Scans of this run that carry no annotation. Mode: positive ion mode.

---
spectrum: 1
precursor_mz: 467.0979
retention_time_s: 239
mz: [467.094,376.042,320.017,302.016,375.034,243.054,278.011,426.000,100.016,186.020,188.084,244.052,284.974,343.099,360.017,393.039,409.100,422.073,176.184,178.008,180.035,224.773,227.948,229.979,232.126,234.059,236.197,237.055]
i: [1.000,0.269,0.078,0.066,0.050,0.030,0.030,0.030,0.020,0.020,0.020,0.020,0.020,0.020,0.020,0.020,0.020,0.020,0.010,0.010,0.010,0.010,0.010,0.010,0.010,0.010,0.010,0.010]

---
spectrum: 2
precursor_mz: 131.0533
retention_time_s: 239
mz: [77.041,103.057,53.039,95.082,113.060,43.020,51.025,52.034,57.045,60.924,64.067,71.935,78.046,86.065,92.103,102.042,105.058,109.010,110.064,112.927,127.051,41.028,41.993,44.055,46.997,48.078,104.094,105.972]
i: [1.000,0.706,0.149,0.149,0.149,0.074,0.074,0.074,0.074,0.074,0.074,0.074,0.074,0.074,0.074,0.074,0.074,0.074,0.074,0.074,0.074,0.064,0.064,0.064,0.064,0.064,0.064,0.064]

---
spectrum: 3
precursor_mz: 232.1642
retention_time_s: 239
mz: [85.031,60.083,144.107,71.051,57.035]
i: [1.000,0.037,0.012,0.010,0.010]

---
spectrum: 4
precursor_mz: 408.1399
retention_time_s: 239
mz: [243.056,204.040,98.976,408.140,363.122,261.066,186.025,197.046,156.020,199.060,277.056,200.009,56.967,93.997,171.005,180.112,188.074,195.028,208.109,216.041,222.046,246.067,253.136,300.062,348.065,349.052,356.129,367.032]
i: [1.000,0.160,0.131,0.086,0.077,0.074,0.053,0.053,0.042,0.042,0.042,0.031,0.021,0.021,0.021,0.021,0.021,0.021,0.021,0.021,0.021,0.021,0.021,0.021,0.021,0.021,0.021,0.021]

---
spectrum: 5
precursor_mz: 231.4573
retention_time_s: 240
mz: [85.031,60.083,57.036,144.107]
i: [1.000,0.033,0.013,0.013]

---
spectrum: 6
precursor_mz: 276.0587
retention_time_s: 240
mz: [85.029,98.976,57.034,60.085,144.110,173.090,189.076,204.037,233.168,102.022,111.044,120.055,120.877,125.872,126.071,128.981,134.967,136.131,137.133,140.048,143.866,146.055,147.059,150.967,154.040,155.006,158.993,159.110]
i: [1.000,0.140,0.070,0.070,0.070,0.070,0.070,0.070,0.070,0.035,0.035,0.035,0.035,0.035,0.035,0.035,0.035,0.035,0.035,0.035,0.035,0.035,0.035,0.035,0.035,0.035,0.035,0.035]

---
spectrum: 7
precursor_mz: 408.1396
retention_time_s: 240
mz: [243.056,204.043,261.059,408.145,149.027,199.062,208.103,226.114,348.049,363.127,156.023,166.095,184.016,186.029,188.072,197.046,200.012,213.042,215.063,216.041,253.138,277.065,304.043,306.036,367.029,390.132,391.113,157.154]
i: [1.000,0.143,0.057,0.057,0.034,0.034,0.034,0.034,0.034,0.034,0.023,0.023,0.023,0.023,0.023,0.023,0.023,0.023,0.023,0.023,0.023,0.023,0.023,0.023,0.023,0.023,0.023,0.011]

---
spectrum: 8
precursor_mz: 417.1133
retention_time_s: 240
mz: [373.082,301.068,357.084,304.046,311.055,243.058,358.062,376.071,127.097,159.025,193.001,226.032,244.041,268.031,270.024,298.052,312.127,326.031,327.044,344.957,355.063,417.115,245.772,247.014,249.085,251.988,254.134,254.998]
i: [1.000,0.429,0.429,0.344,0.344,0.258,0.258,0.258,0.172,0.172,0.172,0.172,0.172,0.172,0.172,0.172,0.172,0.172,0.172,0.172,0.172,0.172,0.086,0.086,0.086,0.086,0.086,0.086]

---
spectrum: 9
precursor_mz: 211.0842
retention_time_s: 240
mz: [97.993,56.964,100.997,126.028,81.998,124.014,170.025,82.985,96.999,128.988,47.008,54.964,60.976,79.981,83.968,108.017,113.989,116.007,123.047,159.156,165.097,140.040,142.021,142.945,143.142,143.817,146.982,148.058]
i: [1.000,0.189,0.189,0.154,0.104,0.052,0.052,0.034,0.034,0.034,0.017,0.017,0.017,0.017,0.017,0.017,0.017,0.017,0.017,0.017,0.017,0.015,0.015,0.015,0.015,0.015,0.015,0.015]

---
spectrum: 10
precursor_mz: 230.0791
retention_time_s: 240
mz: [98.977,97.993,56.967,126.026,54.986,70.069,86.096,100.993,121.089,124.009,153.027,170.019,189.159,41.967,42.923,66.094,71.074,81.999,82.985,83.962,84.961,96.984,110.982,116.068,116.975,120.087,122.029,123.001]
i: [1.000,0.372,0.262,0.232,0.071,0.071,0.071,0.071,0.071,0.071,0.071,0.071,0.071,0.035,0.035,0.035,0.035,0.035,0.035,0.035,0.035,0.035,0.035,0.035,0.035,0.035,0.035,0.035]

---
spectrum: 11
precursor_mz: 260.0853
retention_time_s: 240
mz: [98.977,97.996,54.990,116.989,154.942,188.051,260.086,41.969,71.955,76.025,83.942,100.025,100.976,101.951,108.052,112.055,115.856,123.841,124.992,127.056,133.949,140.011,141.019,143.158,151.063,152.100,153.027,157.032]
i: [1.000,0.032,0.022,0.022,0.022,0.022,0.022,0.011,0.011,0.011,0.011,0.011,0.011,0.011,0.011,0.011,0.011,0.011,0.011,0.011,0.011,0.011,0.011,0.011,0.011,0.011,0.011,0.011]

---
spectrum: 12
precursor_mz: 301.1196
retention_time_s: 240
mz: [170.018,126.026,97.996,98.977,188.026,81.997,56.965,124.007,66.927,81.882,82.978,86.097,107.088,113.986,130.934,141.016,144.068,153.027,158.800,158.977,175.007,176.983,179.061,180.952,182.992,186.033,187.119,193.124]
i: [1.000,0.459,0.317,0.239,0.078,0.058,0.039,0.039,0.019,0.019,0.019,0.019,0.019,0.019,0.019,0.019,0.019,0.019,0.019,0.019,0.019,0.019,0.019,0.019,0.019,0.019,0.019,0.019]

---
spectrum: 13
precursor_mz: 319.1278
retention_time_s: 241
mz: [170.014,126.023,86.099,98.984,120.084,128.057,172.091,201.091,202.115,229.125,257.121,301.144,70.069,78.976,107.134,110.045,111.090,112.063,127.073,137.064,138.054,154.032,155.052,156.063,158.016,163.149,167.089,167.893]
i: [1.000,0.750,0.500,0.500,0.500,0.500,0.500,0.500,0.500,0.500,0.500,0.500,0.250,0.250,0.250,0.250,0.250,0.250,0.250,0.250,0.250,0.250,0.250,0.250,0.250,0.250,0.250,0.250]

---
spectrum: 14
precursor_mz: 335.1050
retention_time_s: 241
mz: [170.018,204.041,126.025,97.994,147.018,67.984,176.044,56.966,186.029,160.047,188.032,120.081,178.054,190.028,222.050,65.966,81.999,82.983,85.912,86.099,113.991,124.048,161.000,174.027,202.049,208.044,216.066,317.127]
i: [1.000,0.420,0.271,0.110,0.068,0.061,0.053,0.047,0.047,0.037,0.037,0.028,0.028,0.028,0.028,0.019,0.019,0.019,0.019,0.019,0.019,0.019,0.019,0.019,0.019,0.019,0.019,0.019]

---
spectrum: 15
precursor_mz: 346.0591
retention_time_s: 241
mz: [204.039,170.014,98.986,286.040,97.993,126.026,174.012,186.031,198.986,253.989,255.002,67.982,86.097,115.977,130.066,147.015,154.075,154.989,159.105,169.090,171.021,172.019,174.998,176.051,176.994,178.056,181.054,187.046]
i: [1.000,0.976,0.849,0.431,0.288,0.288,0.288,0.288,0.288,0.288,0.288,0.144,0.144,0.144,0.144,0.144,0.144,0.144,0.144,0.144,0.144,0.144,0.144,0.144,0.144,0.144,0.144,0.144]

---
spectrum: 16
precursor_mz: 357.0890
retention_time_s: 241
mz: [265.025,298.045,339.067,221.025,244.038,257.975,98.977,126.026,168.969,266.033,291.055,313.091,52.045,57.046,96.958,99.974,108.042,120.084,133.957,151.972,170.025,171.021,186.977,192.067,199.975,208.028,209.805,210.009]
i: [1.000,1.000,1.000,0.750,0.750,0.750,0.500,0.500,0.500,0.500,0.500,0.500,0.250,0.250,0.250,0.250,0.250,0.250,0.250,0.250,0.250,0.250,0.250,0.250,0.250,0.250,0.250,0.250]

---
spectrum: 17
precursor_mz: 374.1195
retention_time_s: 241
mz: [170.016,243.052,126.025,329.083,97.994,120.087,132.104,171.007,188.026,197.044,226.116,135.080,145.070,156.019,163.077,182.039,184.005,185.948,191.104,195.031,195.860,199.044,202.949,213.027,225.985,226.971,244.032,247.208]
i: [1.000,0.441,0.180,0.122,0.061,0.061,0.061,0.061,0.061,0.061,0.061,0.031,0.031,0.031,0.031,0.031,0.031,0.031,0.031,0.031,0.031,0.031,0.031,0.031,0.031,0.031,0.031,0.031]

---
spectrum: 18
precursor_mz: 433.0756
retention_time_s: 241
mz: [170.018,392.053,342.053,374.041,243.058,244.025,267.971,280.985,302.081,320.024,332.027,375.126,125.982,140.994,171.016,181.948,188.035,205.107,256.213,263.255,270.022,282.804,283.997,286.040,304.021,312.070,319.705,325.995]
i: [1.000,1.000,0.750,0.750,0.500,0.500,0.500,0.500,0.500,0.500,0.500,0.500,0.250,0.250,0.250,0.250,0.250,0.250,0.250,0.250,0.250,0.250,0.250,0.250,0.250,0.250,0.250,0.250]

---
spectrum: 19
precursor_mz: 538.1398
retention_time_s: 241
mz: [283.055,433.109,147.069,281.063,447.110,479.094,520.129,55.905,145.843,172.190,172.896,186.157,221.085,223.071,238.996,258.273,282.065,300.074,302.922,307.112,338.990,339.300,341.021,355.016,373.055,384.231,398.673,415.071]
i: [1.000,0.600,0.400,0.400,0.400,0.400,0.400,0.200,0.200,0.200,0.200,0.200,0.200,0.200,0.200,0.200,0.200,0.200,0.200,0.200,0.200,0.200,0.200,0.200,0.200,0.200,0.200,0.200]

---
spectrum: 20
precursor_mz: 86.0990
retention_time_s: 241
mz: [41.041,44.050,43.055,42.037,53.012,54.001,56.047,57.058,70.065,71.076,40.007,45.005,45.911,47.986,55.929,63.983,65.965,66.078,68.062,69.070,70.967,71.895,74.889,76.899,80.073,80.933,86.100]
i: [1.000,0.683,0.646,0.042,0.042,0.042,0.042,0.042,0.042,0.042,0.036,0.036,0.036,0.036,0.036,0.036,0.036,0.036,0.036,0.036,0.036,0.036,0.036,0.036,0.036,0.036,0.036]

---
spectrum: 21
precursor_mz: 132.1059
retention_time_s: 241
mz: [44.050,43.055,41.040,86.099,69.071]
i: [1.000,0.488,0.254,0.212,0.015]

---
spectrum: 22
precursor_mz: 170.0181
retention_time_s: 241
mz: [97.993,86.099,56.965,44.050,82.001,115.059,43.055,83.060,97.001,142.073,41.040,55.057,69.073,70.068,81.001,93.061,108.013,111.093,124.015,42.035,53.041,56.051,57.070,65.027,68.054,71.955,72.081,73.070]
i: [1.000,0.771,0.368,0.221,0.174,0.174,0.139,0.104,0.104,0.104,0.070,0.070,0.070,0.070,0.070,0.070,0.070,0.070,0.070,0.035,0.035,0.035,0.035,0.035,0.035,0.035,0.035,0.035]

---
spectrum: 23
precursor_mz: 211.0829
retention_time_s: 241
mz: [97.993,56.965,126.027,108.014,81.997,124.047,100.993,112.924,122.031,140.041,170.014,81.001,82.981,83.980,100.009,140.923,40.969,51.966,54.987,67.983,70.051,71.957,72.959,84.960,86.030,86.976,92.051,96.064]
i: [1.000,0.708,0.369,0.186,0.127,0.119,0.116,0.083,0.083,0.083,0.062,0.041,0.041,0.041,0.041,0.041,0.021,0.021,0.021,0.021,0.021,0.021,0.021,0.021,0.021,0.021,0.021,0.021]

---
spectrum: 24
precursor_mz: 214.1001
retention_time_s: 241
mz: [82.999,168.092,86.099,44.050,111.005,43.054,56.965,95.004,97.994,100.025,110.024,126.049,127.026,142.016,191.773,44.943,47.979,54.982,69.074,70.065,70.943,71.958,77.040,78.931,81.006,81.996,96.882,97.066]
i: [1.000,0.842,0.738,0.483,0.483,0.241,0.241,0.241,0.241,0.241,0.241,0.241,0.241,0.241,0.241,0.121,0.121,0.121,0.121,0.121,0.121,0.121,0.121,0.121,0.121,0.121,0.121,0.121]

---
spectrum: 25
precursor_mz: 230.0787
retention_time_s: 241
mz: [98.979,56.966,153.029,124.045,54.984,108.011,170.054,97.990,71.953,83.979,122.032,72.962,82.981,110.980,140.040,81.998,84.958,86.100,97.003,109.001,125.031,126.027,138.997,152.046]
i: [1.000,0.127,0.095,0.051,0.048,0.042,0.040,0.034,0.027,0.027,0.027,0.020,0.020,0.020,0.020,0.014,0.014,0.014,0.014,0.014,0.014,0.014,0.014,0.014]

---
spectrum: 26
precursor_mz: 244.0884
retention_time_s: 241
mz: [112.055,244.089,98.979,226.079,101.014,101.974,54.988,56.968,71.954,83.001,85.029,107.051,124.045,143.034,153.032,154.068,172.087,67.024,82.001,86.092,95.027,97.997,99.092,110.051,111.008,112.922,118.095,140.822]
i: [1.000,0.720,0.594,0.511,0.244,0.244,0.162,0.162,0.162,0.162,0.162,0.162,0.162,0.162,0.162,0.162,0.162,0.081,0.081,0.081,0.081,0.081,0.081,0.081,0.081,0.081,0.081,0.081]

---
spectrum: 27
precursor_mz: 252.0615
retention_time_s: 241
mz: [56.966,170.056,124.048,126.027,97.994,140.043,152.043,108.016,122.036,83.977,81.999,155.124,72.964,84.963,96.997,99.059,100.993,142.066,109.002,128.988,138.092,151.095,188.070,244.089,65.965,67.981,79.983,82.983]
i: [1.000,0.757,0.614,0.435,0.405,0.352,0.273,0.227,0.145,0.142,0.126,0.124,0.091,0.091,0.091,0.091,0.091,0.091,0.068,0.068,0.068,0.068,0.068,0.068,0.045,0.045,0.045,0.045]

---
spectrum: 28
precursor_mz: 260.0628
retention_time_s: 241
mz: [98.977,56.965,170.064,216.052,252.183,84.044,126.027,128.991,140.041,157.052,159.032,61.988,67.980,71.953,79.981,81.962,83.000,84.963,98.007,102.970,109.103,112.031,113.048,113.986,116.987,120.084,121.018,122.012]
i: [1.000,0.046,0.034,0.034,0.034,0.023,0.023,0.023,0.023,0.023,0.023,0.011,0.011,0.011,0.011,0.011,0.011,0.011,0.011,0.011,0.011,0.011,0.011,0.011,0.011,0.011,0.011,0.011]

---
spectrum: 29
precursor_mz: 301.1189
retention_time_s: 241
mz: [170.020,126.027,97.991,153.024,124.048,56.966,140.043,86.099,188.028,152.045,81.999,83.977,72.962,98.977,108.016,142.058,284.127,125.027,283.150,84.959,113.989,122.028,132.111,171.036,179.057,254.014,256.022,81.006]
i: [1.000,0.550,0.282,0.212,0.198,0.193,0.188,0.125,0.098,0.067,0.055,0.046,0.040,0.040,0.040,0.040,0.040,0.032,0.032,0.024,0.024,0.024,0.024,0.024,0.024,0.024,0.024,0.016]

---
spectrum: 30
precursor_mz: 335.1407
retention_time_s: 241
mz: [204.042,170.018,186.029,176.040,147.016,67.984,160.046,56.966,126.025,222.048,174.027,97.993,161.000,335.141,81.999,86.101,172.012,190.026,120.084,178.062,188.032,214.970,317.138,55.984,65.965,71.955,72.962,83.976]
i: [1.000,0.498,0.240,0.193,0.174,0.125,0.104,0.090,0.079,0.077,0.073,0.060,0.057,0.050,0.033,0.033,0.033,0.033,0.025,0.025,0.025,0.025,0.025,0.017,0.017,0.017,0.017,0.017]

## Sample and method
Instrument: ABI Sciex 6600 TripleTOF
Study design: Untargeted metabolomics of MCF-7 breast cancer cells comparing control cells with YEATS4 knockdown cells. The study tests how this histone crotonylation reader affects fatty acid metabolism. Pooled QC samples were also run.
Run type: pooled QC
Run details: sample source: MCF-7 cell; material: Breast cancer cells; chromatography: Reversed phase; ACQUITY UPLC BEH Amide (100 x 2.1mm,1.7um)
Study: Untargeted metabolomic profile in control and YEATS4 knockdown MCF-7 cells
